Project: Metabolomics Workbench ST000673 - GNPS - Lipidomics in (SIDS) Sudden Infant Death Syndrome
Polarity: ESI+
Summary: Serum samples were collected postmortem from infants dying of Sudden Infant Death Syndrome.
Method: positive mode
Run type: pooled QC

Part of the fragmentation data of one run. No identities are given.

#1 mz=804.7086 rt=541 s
    88.1136/100
    493.4214/49
    184.0731/32
    745.4794/25
    621.4830/20
    414.2704/19
    545.4500/17
    787.6314/16
    413.2695/14
    575.5034/13
    521.4656/13
    547.4688/9
    517.4294/8
    573.4836/8
    495.4258/7
    185.0777/7
    703.5851/7
    769.7705/7

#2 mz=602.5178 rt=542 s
    602.5102/100
    88.1121/32
    417.2551/4
    416.2520/3

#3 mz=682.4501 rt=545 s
    665.4495/100
    647.5959/60
    369.3503/58
    553.3419/44
    465.3996/32
    385.3441/28
    622.1851/27
    665.5881/25
    339.2903/23
    367.3337/21
    383.3475/17
    367.3502/16
    383.3226/15
    439.3788/15
    622.1594/14
    493.4191/13
    664.4507/12
    497.2766/11

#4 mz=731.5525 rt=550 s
    731.5549/100
    184.0728/38
    680.6285/19
    74.0983/10
    369.3463/7
    370.3566/4
    367.3477/4
    368.3371/3
    695.6124/2
    666.4022/2
    123.1213/2
    88.1129/1

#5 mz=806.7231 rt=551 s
    806.7196/100
    88.1135/46
    575.5013/6
    547.4719/5
    184.0727/3
    702.6030/2
    603.5326/2
    88.0764/1
    519.4404/1
    804.1425/1
    521.4559/1

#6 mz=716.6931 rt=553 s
    716.6931/100
    59.0635/26
    601.5084/1
    714.4089/1

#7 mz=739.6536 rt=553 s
    739.6544/100
    441.3864/15
    521.4481/14
    522.4507/14
    440.3816/11
    442.3888/9
    520.4437/7
    578.5140/5
    465.3848/4
    439.3790/4
    466.3930/3
    494.4185/3
    493.4167/3
    577.5088/3
    550.4844/3
    680.6215/2
    464.3825/2
    549.4788/2

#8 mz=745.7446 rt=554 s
    745.7377/100
    88.1134/43
    88.0769/5
    184.0707/1
    727.6183/1

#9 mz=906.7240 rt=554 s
    906.7295/100
    429.0881/13
    184.0722/10
    355.0680/9
    430.0896/5
    341.0185/4
    281.0504/3
    221.0829/3
    633.5031/3
    356.0723/3
    605.4706/2
    579.5322/2
    889.7471/1
    342.0176/1
    207.0315/1
    266.9973/1
    415.0311/1
    295.1057/1

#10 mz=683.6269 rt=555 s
    683.6285/100
    370.3544/32
    369.3518/21
    648.5770/12
    368.3394/7
    367.3379/5
    666.5894/1
    665.6174/1
    162.1342/1
    161.1304/1
    147.1119/1
    244.2156/1
    386.3397/1
    135.1170/1
    647.5715/1

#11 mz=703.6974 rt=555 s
    703.6918/100
    184.0736/92
    481.4165/5
    461.3571/5
    439.3885/4

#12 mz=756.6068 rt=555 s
    756.6058/100
    696.5871/22
    337.2434/14
    184.0723/2
    397.2953/2
    636.5318/1
    416.3092/1
    697.4779/1
    427.3401/1
    467.4034/1
    360.3608/1
    476.3345/1
    365.1252/1
